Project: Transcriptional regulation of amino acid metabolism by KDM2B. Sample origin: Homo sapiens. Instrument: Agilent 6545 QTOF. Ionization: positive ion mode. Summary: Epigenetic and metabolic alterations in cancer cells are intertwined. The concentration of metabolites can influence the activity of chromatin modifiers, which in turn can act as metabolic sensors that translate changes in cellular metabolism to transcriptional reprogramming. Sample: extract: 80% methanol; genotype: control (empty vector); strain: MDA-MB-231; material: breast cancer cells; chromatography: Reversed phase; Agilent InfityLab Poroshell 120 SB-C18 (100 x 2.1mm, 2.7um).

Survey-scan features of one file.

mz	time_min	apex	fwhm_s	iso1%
594.9309	7.83	3.2e5	8	-
593.4335	7.83	3.0e5	7	-
757.0631	7.83	2.2e5	10	-
446.2585	7.83	2.1e5	5	-
793.0754	7.84	4.4e5	12	-
412.2092	7.84	3.6e5	6	-
649.0536	7.84	3.5e5	8	-
905.6730	7.84	2.6e5	6	-
415.2525	7.84	2.5e5	4	-
595.1824	7.84	2.4e5	6	-
476.2863	7.84	2.2e5	4	-
460.3100	7.84	2.0e5	4	-
907.6725	7.84	1.9e5	10	69
679.7794	7.85	3.2e5	12	-
648.7675	7.85	2.9e5	10	-
595.0583	7.85	2.8e5	6	-
375.2223	7.85	2.7e5	5	-
567.7981	7.85	2.7e5	7	58
679.6366	7.85	2.6e5	16	-
678.2104	7.85	2.0e5	8	-
1189.1102	7.85	1.9e5	13	-
951.2855	7.86	7.1e5	14	15
951.0857	7.86	5.2e5	13	31
524.2529	7.86	4.6e5	5	30
908.0738	7.86	4.3e5	8	-
907.8733	7.86	3.7e5	8	27
679.9223	7.86	3.6e5	7	-
568.0488	7.86	3.3e5	10	-
594.8074	7.86	3.0e5	8	-
1134.5902	7.86	2.1e5	11	-
954.4913	7.86	2.0e5	15	-
540.2471	7.86	2.0e5	4	-
274.1642	7.87	9.9e5	22	16
951.4869	7.87	6.4e5	12	-
951.6890	7.87	5.8e5	10	-
792.9070	7.87	4.4e5	14	-
792.7397	7.87	4.0e5	13	73
680.0658	7.87	3.0e5	7	-
648.9108	7.87	3.0e5	7	-
954.2909	7.87	2.7e5	13	-
286.1640	7.87	2.5e5	23	-
366.2008	7.87	2.5e5	4	-
793.4086	7.87	1.9e5	11	-
302.1955	7.89	8.4e5	20	18
756.7276	7.89	2.5e5	7	56
314.1955	7.89	2.3e5	16	-
1188.8586	7.89	1.9e5	16	-
1188.6050	7.89	1.9e5	7	-
217.1063	7.90	3.8e5	6	-
113.0598	7.92	3.5e5	7	-
186.1119	7.92	3.0e5	5	-
231.1698	7.92	2.9e5	4	-
136.0213	7.92	2.3e5	16	-
233.1855	7.93	2.8e5	5	-
125.0959	7.93	1.8e5	8	-
260.1486	7.93	1.8e5	41	-
188.1276	7.94	3.8e5	13	18
373.2432	7.94	2.6e5	4	-
194.1172	7.96	4.5e5	7	-
125.0388	7.96	2.1e5	54	-
130.9626	7.96	2.0e5	18	-
527.2948	7.98	2.3e5	7	-
527.4961	7.98	2.1e5	6	-
194.1534	7.99	4.1e5	6	-
120.0806	7.99	3.3e5	7	-
192.0080	7.99	1.7e5	16	-
667.0929	8.00	5.4e5	4	45
666.8399	8.00	3.8e5	5	93
527.0943	8.00	1.7e5	6	-
688.2944	8.01	6.5e5	5	35
888.7872	8.01	3.5e5	4	115
803.3921	8.01	1.8e5	4	95
659.1171	8.01	1.7e5	6	-
913.4988	8.01	1.7e5	5	52
620.0347	8.03	1.3e6	5	104
457.2518	8.03	3.9e5	4	45
169.1220	8.03	2.6e5	4	-
465.2773	8.03	2.2e5	4	58
465.5275	8.03	2.2e5	5	-
594.6842	8.03	1.8e5	6	-
288.1950	8.06	2.7e5	69	-
848.3824	8.10	4.1e5	4	90
382.1787	8.10	3.4e5	5	23
394.1784	8.11	1.1e6	4	21
410.1735	8.11	7.6e5	4	21
424.1889	8.11	2.0e5	4	-
236.1122	8.12	7.9e5	5	-
212.5979	8.12	3.9e5	4	-
264.1434	8.12	3.2e5	5	-
247.0620	8.12	2.8e5	5	-
266.1591	8.12	2.1e5	17	-
139.0750	8.12	1.9e5	353	-
215.1534	8.13	2.4e5	51	-
332.2063	8.13	1.8e5	6	-
216.1485	8.14	2.2e5	27	-
364.2316	8.17	2.3e5	19	23
475.2389	8.18	3.4e5	5	-
306.2265	8.19	2.4e5	7	19
218.1379	8.20	4.3e5	30	-
602.3198	8.20	2.3e5	5	114
717.3616	8.21	2.1e5	4	-
332.1691	8.22	2.2e5	6	-
490.2841	8.22	1.8e5	4	-
360.2009	8.24	2.3e5	22	23
459.2792	8.24	2.2e5	4	-
735.6855	8.24	2.0e5	6	-
257.1850	8.25	6.5e5	7	18
784.5974	8.25	2.4e5	4	-
980.5773	8.25	1.8e5	6	-
840.5674	8.26	3.4e5	6	-
599.3446	8.27	5.3e5	5	80
169.0855	8.27	2.9e5	15	-
392.1614	8.28	4.6e5	5	20
127.0751	8.28	1.9e5	7	-
529.2294	8.29	3.3e5	4	29
784.6612	8.29	1.8e5	4	-
830.6009	8.29	1.8e5	6	-
571.2958	8.31	7.9e5	5	50
830.3997	8.31	3.1e5	4	-
830.1995	8.31	2.2e5	6	-
830.0004	8.31	2.2e5	7	-
460.1202	8.31	2.2e5	5	-
451.2550	8.32	3.2e5	4	23
1037.4998	8.32	3.1e5	6	-
176.1430	8.32	3.0e5	91	-
1037.2469	8.32	2.6e5	6	93
153.0907	8.32	2.3e5	16	-
360.2367	8.33	2.4e5	4	-
226.1582	8.35	4.5e5	7	-
130.9874	8.35	2.0e5	22	-
948.2118	8.36	7.3e5	6	72
313.1537	8.36	6.9e5	5	23
948.4595	8.36	6.7e5	6	16
276.1437	8.36	6.0e5	12	12
183.1010	8.36	5.4e5	6	10
290.1951	8.36	5.1e5	22	-
948.9631	8.36	3.5e5	6	-
169.1220	8.36	2.7e5	31	-
759.1722	8.36	2.2e5	4	-
859.9190	8.36	2.1e5	6	81
402.1321	8.36	2.0e5	5	-
860.1693	8.36	1.9e5	4	-
304.1746	8.38	7.2e5	14	15
947.9623	8.38	3.5e5	6	-
758.9702	8.38	3.5e5	6	-
758.7713	8.38	2.8e5	6	-
182.1898	8.38	2.8e5	5	-
192.1224	8.39	3.2e5	6	-
364.2219	8.40	2.4e5	3	-
203.1273	8.40	2.0e5	8	-
249.1800	8.40	1.8e5	5	-
546.3066	8.41	1.1e6	3	58
684.7845	8.41	6.9e5	3	78
745.4015	8.41	4.6e5	5	106
692.7827	8.41	2.8e5	4	78
438.2294	8.42	4.7e5	4	21
139.1113	8.42	1.9e5	10	-
699.7886	8.42	1.8e5	4	46
466.2621	8.43	2.1e5	4	-
201.1117	8.43	1.7e5	24	-
128.1068	8.46	5.1e5	303	-
109.1013	8.48	5.9e5	6	-
194.1534	8.49	5.2e5	35	-
127.1116	8.49	2.3e5	27	-
104.1072	8.50	7.6e5	34	-
276.1797	8.50	2.8e5	10	-
344.2534	8.53	2.0e5	4	-
332.2062	8.54	3.6e5	66	20
360.2365	8.54	3.3e5	11	25
113.0960	8.57	1.9e5	4	-
346.1856	8.59	1.7e5	83	21
232.1538	8.60	3.7e5	27	-
260.1849	8.60	2.8e5	29	-
136.0616	8.60	2.4e5	7	-
549.3128	8.61	2.1e5	5	72
320.2058	8.61	2.1e5	39	-
336.2002	8.62	1.9e5	16	-
657.7276	8.64	2.8e5	5	115
359.2284	8.66	1.2e6	5	-
235.1686	8.66	2.5e5	137	-
136.0213	8.66	2.1e5	4	-
381.1003	8.68	1.1e6	5	32
246.1693	8.68	7.3e5	12	14
471.2801	8.68	4.0e5	5	27
120.0808	8.68	1.8e5	3	-
274.2009	8.69	7.0e5	11	18
330.1899	8.69	1.9e5	34	-
181.9867	8.71	4.3e5	6	-
276.1437	8.71	3.7e5	13	15
366.1746	8.71	3.3e5	5	17
143.1064	8.74	3.5e5	7	-
687.3877	8.74	2.1e5	7	-
687.1391	8.75	2.2e5	7	-
549.9116	8.75	2.2e5	7	-
460.1202	8.75	1.9e5	5	24
350.2066	8.76	5.5e5	5	22
136.0616	8.76	2.2e5	6	-
272.1306	8.77	3.4e5	4	22
335.1051	8.78	6.3e5	5	-
380.1636	8.78	4.6e5	5	-
344.2541	8.80	3.1e5	4	-
167.1063	8.82	2.8e5	167	-
136.0213	8.82	2.2e5	5	-
373.2433	8.83	1.2e6	4	-
659.6541	8.83	2.6e5	4	100
240.0072	8.83	2.4e5	5	-
241.0151	8.84	3.9e5	5	-
272.0336	8.84	3.0e5	4	-
250.0154	8.84	1.8e5	4	-
254.9946	8.84	1.7e5	5	-
136.0615	8.88	2.1e5	4	-
125.0388	8.89	1.7e5	22	-
172.9763	8.90	8.0e5	301	-
130.9874	8.90	1.9e5	13	-
286.2007	8.90	1.7e5	22	-
194.1172	8.91	5.0e5	263	-
258.1696	8.91	4.7e5	7	14
568.3225	8.91	2.6e5	4	34
409.1432	8.91	2.4e5	5	24
285.6093	8.91	2.0e5	44	-
676.3643	8.91	1.8e5	6	54
284.6652	8.92	7.3e5	5	31
303.2270	8.92	2.5e5	6	-
169.0854	8.94	2.8e5	8	-
107.0524	8.95	3.8e5	6	-
364.2316	8.95	3.2e5	12	20
336.2007	8.95	2.7e5	10	16
121.0678	8.95	2.0e5	4	-
232.1803	8.95	1.9e5	11	-
366.2011	8.96	4.7e5	5	21
644.7978	8.96	2.0e5	4	104
664.3438	8.97	2.7e5	5	62
131.1540	8.97	2.3e5	162	-
583.5572	8.98	5.0e5	5	39
583.3062	8.98	4.6e5	5	77
777.4062	8.98	2.6e5	4	132
200.1831	8.99	1.8e5	6	-
204.1014	9.01	9.7e5	5	14
249.1588	9.01	5.4e5	4	18
334.1848	9.01	3.0e5	17	21
369.2339	9.01	1.9e5	4	-
94.0654	9.01	1.8e5	174	-
830.4432	9.02	6.8e5	5	123
182.0230	9.02	4.3e5	343	-
169.1220	9.02	3.7e5	24	-
352.2323	9.03	2.7e5	16	16
291.1149	9.04	7.6e5	4	-
376.2246	9.04	3.4e5	3	19
274.1643	9.05	2.2e5	22	-
907.4920	9.05	2.0e5	6	72
259.2380	9.06	1.8e5	6	44
699.3567	9.09	6.3e5	4	79
466.5724	9.09	4.4e5	4	77
838.4283	9.09	4.1e5	3	69
94.0416	9.09	2.6e5	3	-
257.0911	9.09	2.3e5	6	-
799.7379	9.09	1.9e5	3	148
129.0908	9.09	1.9e5	110	-
278.1931	9.10	1.0e6	5	9
189.1288	9.10	9.4e5	5	-
474.7432	9.10	9.1e5	4	50
190.1798	9.10	8.8e5	6	-
276.0645	9.10	8.6e5	4	-
233.1898	9.10	7.4e5	6	-
107.0858	9.10	6.4e5	6	-
277.1968	9.10	5.3e5	5	-
81.0704	9.10	4.5e5	5	-
191.1536	9.10	4.1e5	363	-
277.0726	9.10	4.1e5	4	-
130.1588	9.10	3.5e5	126	-
248.2023	9.10	3.5e5	5	-
261.0999	9.10	2.6e5	5	-
136.0615	9.10	2.2e5	7	-
229.0740	9.10	2.1e5	4	-
838.1755	9.10	1.9e5	5	108
292.2092	9.10	1.9e5	6	-
536.3071	9.11	2.5e5	4	-
381.1110	9.11	1.8e5	4	-
714.3235	9.13	2.7e5	3	18
722.8373	9.13	2.5e5	3	59
215.0697	9.14	6.6e5	10	14
515.1687	9.14	2.7e5	6	23
136.0214	9.14	2.1e5	6	-
351.1908	9.17	2.2e5	6	-
290.1950	9.17	1.9e5	10	-
453.3419	9.19	3.2e5	4	26
303.2270	9.19	2.3e5	6	-
344.2057	9.20	1.8e5	22	-
209.2006	9.20	1.8e5	6	-
608.3852	9.21	7.9e5	5	36
313.2087	9.21	5.5e5	5	32
103.0755	9.23	7.8e5	133	-
222.2059	9.23	3.3e5	5	-
381.6018	9.23	2.2e5	4	-
344.2539	9.24	3.2e5	3	24
761.1922	9.24	3.2e5	6	36
232.1538	9.24	1.9e5	12	-
381.1110	9.25	1.1e6	6	19
262.2007	9.25	3.2e5	6	-
745.7100	9.28	7.3e5	4	137
536.2940	9.28	3.7e5	4	60
155.1174	9.28	3.2e5	15	-
1080.0573	9.31	1.8e5	4	108
515.1685	9.32	3.1e5	7	26
229.1904	9.32	2.6e5	8	-
262.1644	9.32	2.6e5	5	-
288.1949	9.33	2.5e5	9	-
299.1483	9.34	6.5e5	5	-
316.1744	9.34	5.3e5	6	14
344.2056	9.35	3.7e5	8	21
322.0993	9.35	2.0e5	14	-
809.0803	9.37	1.1e6	4	145
228.1586	9.38	3.8e5	6	-
814.4107	9.38	3.0e5	7	135
273.2163	9.38	2.1e5	5	-
321.5975	9.39	5.4e5	15	-
247.2009	9.39	2.3e5	7	-
202.1430	9.40	3.2e5	9	-
562.6998	9.40	2.0e5	8	-
184.1327	9.40	2.0e5	8	-
169.1329	9.41	6.0e5	15	-
702.6218	9.41	4.3e5	6	-
702.3706	9.41	3.6e5	8	109
562.2990	9.41	2.9e5	10	-
182.9846	9.42	9.9e5	97	-
288.1799	9.42	2.6e5	6	-
562.4981	9.42	2.3e5	9	-
371.1951	9.42	1.7e5	5	-
117.1022	9.44	4.6e5	96	-
280.1751	9.44	3.6e5	6	-
325.1204	9.44	3.1e5	6	17
245.1377	9.44	3.0e5	6	-
562.0964	9.44	2.7e5	8	-
251.1845	9.44	2.4e5	13	-
135.0802	9.45	6.4e5	13	-
262.2007	9.45	2.4e5	7	-
335.2214	9.47	8.8e5	5	32
632.5688	9.47	2.9e5	3	-
136.0213	9.47	2.7e5	23	-
632.3182	9.47	2.3e5	3	78
652.4114	9.48	3.2e5	4	34
107.0703	9.49	6.1e5	5	-
252.1967	9.49	5.9e5	5	-
320.2058	9.49	2.2e5	67	-
366.2011	9.51	1.0e6	4	21
101.0963	9.53	3.5e5	29	-
381.1110	9.55	3.3e5	6	24
161.0957	9.55	2.8e5	7	-
346.2215	9.56	3.4e5	16	23
316.2114	9.58	2.0e5	19	-
218.2111	9.59	1.3e6	5	-
375.0972	9.59	2.3e5	4	-
453.0402	9.59	2.2e5	4	19
282.1324	9.60	1.2e6	5	15
611.2713	9.60	1.0e6	4	63
208.1536	9.60	7.0e5	4	-
262.1645	9.60	3.5e5	15	14
167.1064	9.60	2.7e5	75	-
228.1355	9.60	2.3e5	6	-
335.1050	9.60	2.3e5	6	-
619.2702	9.61	2.7e5	5	35
237.0751	9.61	2.5e5	4	-
775.4143	9.62	4.9e5	4	102
213.1118	9.62	3.8e5	9	-
581.8126	9.62	3.4e5	4	69
582.0646	9.62	3.0e5	4	36
290.1951	9.63	3.1e5	21	-
195.0866	9.63	2.9e5	15	-
216.1952	9.63	2.1e5	145	-
134.9962	9.65	4.0e5	69	-
123.0552	9.65	2.6e5	33	-
169.0855	9.69	6.7e5	4	-
205.0025	9.69	6.6e5	363	-
141.0905	9.69	4.3e5	15	-
113.0598	9.69	3.6e5	6	-
360.2366	9.69	2.8e5	20	-
204.1222	9.69	2.6e5	6	-
236.1848	9.70	1.4e6	5	12
208.1536	9.70	1.1e6	5	-
232.1538	9.70	7.1e5	8	14
131.1066	9.70	4.5e5	3	-
151.1115	9.72	6.3e5	8	-
246.2060	9.72	3.1e5	6	-
186.1483	9.72	1.9e5	10	-
125.0959	9.73	7.0e5	13	9
357.2351	9.73	7.0e5	5	41
295.9404	9.73	4.0e5	17	-
643.3408	9.73	2.8e5	5	66
93.0702	9.73	2.6e5	17	-
107.0856	9.73	1.8e5	73	-
258.1694	9.74	3.5e5	7	-
303.2270	9.74	2.0e5	5	-
309.2279	9.75	9.2e5	5	19
169.1220	9.75	4.8e5	11	-
443.4080	9.75	2.0e5	16	65
211.0962	9.76	2.8e5	4	-
404.2639	9.76	2.5e5	24	-
296.2752	9.77	2.8e5	14	-
130.9874	9.77	2.0e5	13	-
550.3220	9.79	3.0e5	4	24
